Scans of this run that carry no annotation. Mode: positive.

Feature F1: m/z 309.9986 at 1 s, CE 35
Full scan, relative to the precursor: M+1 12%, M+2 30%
strong (>30%): 244.0850 246.0759 267.9911 282.0636
medium (5-30%): 177.1123 202.0444 203.9813 208.1625 209.1090 245.2080 247.0190
weak (<5%): 211.1708

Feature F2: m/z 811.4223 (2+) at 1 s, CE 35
strong (>30%): 680.5703 736.7816 737.4605
medium (5-30%): 666.4551 679.7945 723.1093 788.5543 794.1091 1066.4697 1164.5142 1165.4958 1166.5609 1222.5223
weak (<5%): 722.4974 793.3422 1065.5115

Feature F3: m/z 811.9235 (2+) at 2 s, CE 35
strong (>30%): 680.9368 736.7332 737.4757
medium (5-30%): 666.0744 666.8004 680.1750 723.5541 728.2578 789.0231 794.0622 1066.5228 1067.4769 1164.4739 1165.5968 1166.5408 1223.5082
weak (<5%): 722.7350 802.7287

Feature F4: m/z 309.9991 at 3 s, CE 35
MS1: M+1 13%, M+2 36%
strong (>30%): 246.0758 267.9127 281.9978
medium (5-30%): 201.9733 203.9720 209.1113 244.0852 245.2334 247.0679
weak (<5%): 177.0013

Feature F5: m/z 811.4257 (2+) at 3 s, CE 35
strong (>30%): 680.2217 736.7257 737.5084
medium (5-30%): 666.3958 681.0089 722.7989 723.5565 728.1395 788.5744 793.6301 801.9280 1065.5189 1066.5453 1164.6692 1165.5691 1166.6049 1222.5504
weak (<5%): 995.4985

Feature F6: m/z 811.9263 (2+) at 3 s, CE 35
strong (>30%): 680.8008 737.4799
medium (5-30%): 666.5912 680.1325 681.4100 723.1858 728.6376 736.6740 788.9866 793.7330 794.4312 1067.5055 1164.4722 1165.4983 1166.5054 1223.5732
weak (<5%): 802.4446 1066.4226

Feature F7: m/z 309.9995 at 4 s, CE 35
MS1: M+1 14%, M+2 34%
strong (>30%): 246.0970 268.0356 282.0143
medium (5-30%): 177.1194 202.0017 204.0677 208.1615 209.1306 244.0777 247.1415
weak (<5%): 245.1679

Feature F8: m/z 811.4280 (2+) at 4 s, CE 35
strong (>30%): 680.2169 736.7826 737.4760
medium (5-30%): 666.1964 680.9973 722.8065 728.1115 788.5115 793.3799 794.1140 1066.4675 1164.4692 1165.5366 1222.5433
weak (<5%): 723.4125 1065.4172 1166.6615

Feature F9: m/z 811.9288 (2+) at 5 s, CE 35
strong (>30%): 680.9005 737.4173
medium (5-30%): 666.7496 680.1587 723.4531 736.6909 788.9725 794.5226 1066.4849 1067.4393 1165.6139 1166.5011 1223.5023
weak (<5%): 793.7085 802.4791 1164.4489

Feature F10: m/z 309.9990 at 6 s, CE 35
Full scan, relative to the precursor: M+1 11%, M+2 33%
strong (>30%): 246.0432 268.0410 282.0917
medium (5-30%): 177.0068 202.0153 204.0240 208.0870 244.0624 245.1908 247.1071
weak (<5%): 209.1158

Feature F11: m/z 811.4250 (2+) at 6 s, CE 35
strong (>30%): 680.5276 736.8365
medium (5-30%): 666.1663 679.8439 722.7719 723.4284 728.1536 737.5585 788.4799 793.5238 1164.9348 1165.7087 1166.5435
weak (<5%): 681.4047 994.5305 1066.5742

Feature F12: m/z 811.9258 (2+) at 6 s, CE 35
strong (>30%): 680.9538 736.6943 737.3495
medium (5-30%): 666.1407 666.9809 680.1422 723.3807 728.5963 737.9694 788.9698 793.8289 794.5448 996.4854 1066.4065 1067.4263 1164.5697 1165.5276 1166.4980 1222.4869 1223.5491
weak (<5%): 682.0455 1167.4944

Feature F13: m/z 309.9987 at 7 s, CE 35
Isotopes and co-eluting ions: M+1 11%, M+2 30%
strong (>30%): 246.0546 268.0594 282.0743
medium (5-30%): 202.0768 204.0145 209.1284 244.0784 245.0832 247.1457
weak (<5%): 177.0964 208.0944

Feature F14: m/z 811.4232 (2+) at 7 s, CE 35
strong (>30%): 680.2571 736.7802 737.4505
medium (5-30%): 666.3030 681.0025 723.3285 788.5172 793.6699 1066.4384 1164.4807 1165.4574 1166.4677 1222.4985
weak (<5%): 728.1027

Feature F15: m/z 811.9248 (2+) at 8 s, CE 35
strong (>30%): 680.8625 737.4373
medium (5-30%): 666.2346 666.8887 680.2172 681.5660 722.6119 723.4810 736.7110 788.9594 794.1619 802.7267 1066.4175 1067.4575 1165.4780 1166.4596 1223.5273
weak (<5%): 1164.5674 1222.5674

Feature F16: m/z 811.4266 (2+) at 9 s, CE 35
strong (>30%): 680.5504 736.9521
medium (5-30%): 666.3517 679.9195 722.8427 727.9741 788.5869 1066.4187 1164.4641 1165.4883 1222.5503
weak (<5%): 794.1147 1166.5342

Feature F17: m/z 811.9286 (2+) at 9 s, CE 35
strong (>30%): 680.9191 736.8011 737.4860
medium (5-30%): 666.1766 666.9503 680.1669 723.3160 789.0028 794.1450 802.6374 1067.4797 1164.4551 1165.4958 1166.5354 1222.7323 1223.5588
weak (<5%): 728.2792 729.0388

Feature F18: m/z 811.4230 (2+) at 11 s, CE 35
strong (>30%): 680.5251 736.8950
medium (5-30%): 666.4589 679.7489 722.9937 737.9985 788.5041 793.5698 794.3228 1066.4515 1164.5007 1165.4702 1166.5132 1222.5736

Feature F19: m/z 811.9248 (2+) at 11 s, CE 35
strong (>30%): 680.7058 737.1720
medium (5-30%): 666.1236 666.9312 679.8211 681.3990 723.3390 737.9832 789.0104 794.5620 802.5482 1066.4359 1164.6016 1165.5549 1166.5006 1223.5636
weak (<5%): 793.7316 1067.5076

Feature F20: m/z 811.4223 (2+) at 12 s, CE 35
strong (>30%): 680.2299 736.7750 737.4705
medium (5-30%): 666.2462 681.0269 722.7318 723.4338 788.5311 794.0193 1066.4222 1164.4563 1165.5223 1166.4950 1222.5764
weak (<5%): 666.9774 793.3197

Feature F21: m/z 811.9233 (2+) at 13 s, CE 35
strong (>30%): 680.8577 736.6810 737.4464
medium (5-30%): 666.1317 666.9128 680.1236 723.2675 728.4995 788.9949 794.1574 802.6570 1067.4785 1164.6450 1165.5818 1166.5227 1222.5245 1223.4926
weak (<5%): 724.0330 738.4922 1066.6075

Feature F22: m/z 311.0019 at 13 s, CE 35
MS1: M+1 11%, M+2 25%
strong (>30%): 245.0870 247.0265 268.9908 282.9990
medium (5-30%): 203.0630 204.0140 205.0362 209.0294 210.1440 246.0858 248.0856 268.0362 282.0258
weak (<5%): 202.0813

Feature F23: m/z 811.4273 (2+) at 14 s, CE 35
strong (>30%): 680.2477 736.7969 737.4693
medium (5-30%): 666.4345 681.1136 723.0591 788.4916 794.0390 995.4409 1066.4963 1164.6956 1165.5144 1166.4811 1222.4858
weak (<5%): 793.3104 1065.4485 1223.3784

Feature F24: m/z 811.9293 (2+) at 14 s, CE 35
strong (>30%): 680.8705 736.6899 737.3161
medium (5-30%): 666.1448 666.8976 680.2204 681.5200 723.1484 728.6426 737.9453 788.9610 794.0977 802.6341 1067.4580 1164.4766 1165.4958 1166.4856 1223.5435
weak (<5%): 1065.4855 1066.5851 1167.5325 1222.5085

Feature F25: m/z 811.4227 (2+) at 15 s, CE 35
strong (>30%): 680.2606 736.7708 737.4846
medium (5-30%): 666.2211 680.9970 722.8088 727.9817 788.4863 793.3464 794.0298 1066.4209 1164.5228 1165.5168 1166.5277 1222.5145
weak (<5%): 802.1000 995.5576 1065.3798

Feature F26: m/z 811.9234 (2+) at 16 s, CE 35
strong (>30%): 680.9311 736.9107 737.5439 788.9917
medium (5-30%): 666.1924 666.9863 680.1469 722.7972 723.6138 794.0527 996.4250 1066.4503 1067.4325 1164.6554 1165.5521 1166.5353 1222.5854 1223.5980
weak (<5%): 738.5675 802.4616

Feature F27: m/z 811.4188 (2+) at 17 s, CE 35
strong (>30%): 680.2226 736.9135
medium (5-30%): 666.1784 681.0103 722.8279 728.0555 788.5397 793.6315 1066.4939 1164.4430 1165.5010 1222.5540
weak (<5%): 667.0174 737.9464 1166.5510

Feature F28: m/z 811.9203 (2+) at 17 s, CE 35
strong (>30%): 680.8120 736.7386 737.3608 789.0308
medium (5-30%): 666.1846 667.0264 680.1725 681.4841 722.7451 723.5728 728.6737 738.0258 793.8228 794.4791 1066.4741 1067.6085 1164.5095 1165.4905 1166.4783 1167.5366 1222.5045 1223.5198

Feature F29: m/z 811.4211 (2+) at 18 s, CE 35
strong (>30%): 680.3621 736.9459
medium (5-30%): 666.3799 723.0474 728.1507 788.2862 788.9874 793.6403 1066.4785 1164.5354 1165.5634 1166.5015 1222.6345
weak (<5%): 737.9488 1065.5942

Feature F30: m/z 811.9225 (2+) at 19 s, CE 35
strong (>30%): 680.9630 736.6731 737.4747
medium (5-30%): 666.0479 666.9675 680.1316 722.5958 723.4724 738.4780 789.0190 794.1085 1066.4182 1067.4517 1164.5652 1165.5763 1166.5175 1223.6323
weak (<5%): 728.5700

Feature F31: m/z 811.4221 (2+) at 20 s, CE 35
strong (>30%): 680.6249 736.7886
medium (5-30%): 666.4944 680.0201 722.9128 737.5381 788.4559 793.7433 1066.3650 1164.4777 1165.4901 1166.5090 1222.5341
weak (<5%): 728.3812 1065.4602

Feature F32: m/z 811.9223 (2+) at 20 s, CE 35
strong (>30%): 680.9600 737.4454
medium (5-30%): 666.2370 666.9855 680.2590 722.8598 723.5840 728.4987 736.6313 788.9447 794.4617 1066.6267 1164.5736 1165.5065 1166.4622 1223.6292
weak (<5%): 793.8441 1067.4546 1222.4910

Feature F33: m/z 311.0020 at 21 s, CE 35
strong (>30%): 247.1050 268.9022 282.9033
medium (5-30%): 202.9744 203.9809 205.0490 210.0968 245.0957 246.0574 248.1851 267.8969
weak (<5%): 209.1181

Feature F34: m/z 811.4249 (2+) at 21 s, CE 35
strong (>30%): 680.2011 736.7640
medium (5-30%): 666.2172 680.9206 722.8038 728.1404 737.4492 788.3914 789.0632 793.6160 1066.5638 1164.5695 1165.4913 1166.4973 1222.5422

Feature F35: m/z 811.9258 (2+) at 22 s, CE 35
strong (>30%): 680.3674 681.0473 736.6971 737.3569
medium (5-30%): 666.6349 723.2271 728.5601 737.9990 788.8106 789.4158 794.1111 795.0593 1066.4622 1067.4247 1164.4244 1165.4469 1166.5239 1167.5803 1222.5370 1223.4895
weak (<5%): 723.8878

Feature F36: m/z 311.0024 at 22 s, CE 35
strong (>30%): 245.0672 247.0307 268.9884 282.9988
medium (5-30%): 203.0821 204.0970 205.1057 209.0692 210.1055 246.0614 248.1271 267.9098 282.0824

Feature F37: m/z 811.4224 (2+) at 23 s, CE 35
strong (>30%): 680.3869 736.9676
medium (5-30%): 666.1946 722.9732 788.5263 794.0667 1164.4897 1165.4924 1222.5586
weak (<5%): 1066.4393

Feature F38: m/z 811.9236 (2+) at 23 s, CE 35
strong (>30%): 680.3318 681.0133 736.9040 737.5574
medium (5-30%): 666.7129 723.4668 728.6365 788.9765 794.1045 1066.4731 1067.5298 1165.4858 1166.5332 1222.4418 1223.4949
weak (<5%): 722.7225 1164.5309

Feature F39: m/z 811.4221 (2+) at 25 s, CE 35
strong (>30%): 680.5729 736.4706 737.1089
medium (5-30%): 666.1760 679.9714 722.7748 788.3342 789.0118 793.2781 794.0637 1065.4479 1066.5104 1164.5272 1165.5088 1166.5781 1221.4202 1222.5190
weak (<5%): 727.7431 994.3715 995.3520

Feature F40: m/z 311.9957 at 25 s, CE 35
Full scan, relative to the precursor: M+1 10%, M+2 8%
strong (>30%): 246.0835 248.0626 269.9377 284.0380
medium (5-30%): 204.0139 205.9796 211.0402 247.0953
weak (<5%): 177.0482 209.2680 210.1401 249.1320

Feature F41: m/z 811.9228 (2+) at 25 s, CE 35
strong (>30%): 680.8401 737.1636
medium (5-30%): 666.1473 666.9856 679.9453 723.3333 737.9289 788.8633 794.2381 1165.4478 1166.4541 1223.5618
weak (<5%): 728.6462 789.6152 802.7150 1067.4919

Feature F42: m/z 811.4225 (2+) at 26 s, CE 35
strong (>30%): 680.1902 736.7888 737.4837
medium (5-30%): 666.2548 680.9709 722.8231 728.0305 788.5228 793.5555 1065.4755 1066.4260 1164.5079 1165.4745 1166.5027 1222.5607
weak (<5%): 723.5707 1221.4601

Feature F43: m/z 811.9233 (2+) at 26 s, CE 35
strong (>30%): 680.9406 736.6784 737.3314 789.0366
medium (5-30%): 666.1860 666.9652 680.1525 723.1807 728.5717 738.0269 793.7703 794.5139 1066.4952 1067.5409 1164.5785 1165.6005 1166.5378 1222.5594 1223.5350
weak (<5%): 1065.4591

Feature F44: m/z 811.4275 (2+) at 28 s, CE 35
strong (>30%): 680.2307 736.9210
medium (5-30%): 666.1695 680.9971 722.7330 788.3434 793.5396 1066.4219 1165.5725 1222.5439
weak (<5%): 737.9288 789.0426 802.2362 1164.5012 1166.5574

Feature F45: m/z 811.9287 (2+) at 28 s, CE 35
strong (>30%): 680.9814 737.4651
medium (5-30%): 666.2708 667.0561 680.1738 723.3168 736.6331 789.0658 794.4360 1066.4818 1067.5093 1165.4952 1166.5012 1223.6516
weak (<5%): 1164.4810

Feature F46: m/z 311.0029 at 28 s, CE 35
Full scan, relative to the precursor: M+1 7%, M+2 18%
strong (>30%): 245.0588 247.0656 268.9426 282.9861
medium (5-30%): 202.9966 204.1103 205.1058 209.1210 210.1405 246.0941 248.1863 268.0295 282.1646
weak (<5%): 212.1068

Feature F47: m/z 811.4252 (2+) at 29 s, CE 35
strong (>30%): 680.4828 736.7750 737.4774
medium (5-30%): 666.2502 679.7799 722.8298 788.5677 793.5168 1065.4266 1066.4253 1164.4644 1165.4862 1166.5212 1221.6481 1222.5453

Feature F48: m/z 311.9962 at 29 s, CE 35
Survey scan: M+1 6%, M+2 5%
strong (>30%): 246.0114 248.0625 270.0098 283.9497
medium (5-30%): 204.0399 206.0173 210.0922 211.1790 247.1693
weak (<5%): 177.1554

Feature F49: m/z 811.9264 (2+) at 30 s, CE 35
strong (>30%): 680.3756 681.0937 736.7839 737.5151 789.0255
medium (5-30%): 666.2399 667.0466 723.4521 794.1003 1066.4926 1067.4746 1164.5161 1165.5320 1166.5197 1223.4587
weak (<5%): 722.6768

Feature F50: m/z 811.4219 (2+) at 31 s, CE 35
strong (>30%): 680.4252 737.0036
medium (5-30%): 666.2730 679.7614 723.0692 736.3688 738.0085 788.3787 793.6873 1066.4817 1164.4775 1165.4235 1166.5704 1222.5000
weak (<5%): 681.2386 789.0244

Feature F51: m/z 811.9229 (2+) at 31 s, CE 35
strong (>30%): 680.8155 736.7479 737.4689
medium (5-30%): 666.6447 680.1752 681.4919 723.2695 728.4724 788.9146 793.7537 794.5877 1164.4956 1165.5422 1166.5405 1222.5234 1223.5464
weak (<5%): 723.9433 802.5278 1067.4017 1167.5139

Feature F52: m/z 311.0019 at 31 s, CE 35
strong (>30%): 245.0371 247.0822 268.9407 282.9853
medium (5-30%): 203.0276 204.0013 205.0354 209.1417 210.2130 246.1508 248.0762 267.9348 281.9622
weak (<5%): 201.9749 244.2727

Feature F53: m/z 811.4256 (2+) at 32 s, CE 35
strong (>30%): 680.5550 736.7546 737.4683
medium (5-30%): 666.1902 666.9477 679.7697 722.7522 788.4974 793.6702 802.0487 1065.4460 1066.4343 1164.5314 1165.5256 1166.4536 1222.4854

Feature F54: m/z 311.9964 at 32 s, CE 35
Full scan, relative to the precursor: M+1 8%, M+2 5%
strong (>30%): 245.9966 269.8703 283.9334
medium (5-30%): 177.0627 203.9847 205.9408 210.1585 247.0989 248.0811

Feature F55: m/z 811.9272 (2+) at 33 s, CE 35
strong (>30%): 680.9216 736.6097 737.4547 789.0479
medium (5-30%): 667.0281 680.1362 722.7916 723.5175 793.9046 794.5157 802.6199 1066.5977 1067.4586 1164.5789 1165.5425 1166.5425 1222.5895
weak (<5%): 666.0874 728.1319 1167.6277 1223.5815

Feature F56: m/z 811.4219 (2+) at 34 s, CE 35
strong (>30%): 680.3662 736.7496
medium (5-30%): 666.2169 723.0577 737.4509 788.4249 794.0200 1065.4786 1066.4325 1164.4885 1165.4825 1222.5349
weak (<5%): 793.2839 1166.4583 1221.5244

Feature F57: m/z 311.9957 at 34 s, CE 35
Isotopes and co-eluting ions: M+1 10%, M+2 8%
strong (>30%): 246.0834 269.9839 284.0015
medium (5-30%): 177.0556 204.0090 205.9318 210.1426 247.0725 248.0408 249.1540
weak (<5%): 211.1774

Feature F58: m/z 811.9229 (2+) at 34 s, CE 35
strong (>30%): 681.0055 737.1382
medium (5-30%): 666.2521 666.9630 680.2411 722.7928 723.6155 737.9354 788.9852 793.8079 794.4872 1067.4590 1165.6224 1166.5239 1223.5519
weak (<5%): 728.2938 802.5746 1066.4895 1164.4948

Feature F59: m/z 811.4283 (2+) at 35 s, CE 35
strong (>30%): 680.1898 736.7589
medium (5-30%): 666.2854 680.8650 722.6824 723.5616 727.9460 737.4257 788.3452 788.9932 793.6616 1065.5006 1066.5092 1164.4927 1165.5291 1222.4935
weak (<5%): 666.9625 802.1718 1166.5847

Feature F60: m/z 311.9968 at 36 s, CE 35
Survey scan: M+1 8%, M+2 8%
strong (>30%): 246.0920 270.0182 284.0247
medium (5-30%): 204.0731 206.1173 247.0932 248.0291
weak (<5%): 177.0916

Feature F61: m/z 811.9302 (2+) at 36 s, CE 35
strong (>30%): 680.9627 736.6016 737.4263
medium (5-30%): 666.2737 667.0102 680.1711 723.2830 728.4629 788.9858 794.1092 1165.5773 1166.4653 1223.5638
weak (<5%): 724.0347 1164.3643 1222.5786

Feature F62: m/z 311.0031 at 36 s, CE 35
strong (>30%): 247.0450 268.9910 283.0009
medium (5-30%): 202.9990 203.9493 205.0568 209.1698 210.1284 245.0705 246.1912 248.0714 267.9093 282.1419

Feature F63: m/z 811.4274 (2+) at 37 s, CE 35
strong (>30%): 680.3643 736.8945
medium (5-30%): 666.4547 722.9792 728.1790 788.4971 793.6965 1066.5200 1164.5703 1165.5450 1222.5543
weak (<5%): 737.9319 1166.4712

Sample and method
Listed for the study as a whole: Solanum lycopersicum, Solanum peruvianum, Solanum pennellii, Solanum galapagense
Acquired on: LTQ-FT (Thermo Fisher Scientific)
Run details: organism: Solanum lycopersicum; tissue: fruit; cultivar: Micro-Tom
Title: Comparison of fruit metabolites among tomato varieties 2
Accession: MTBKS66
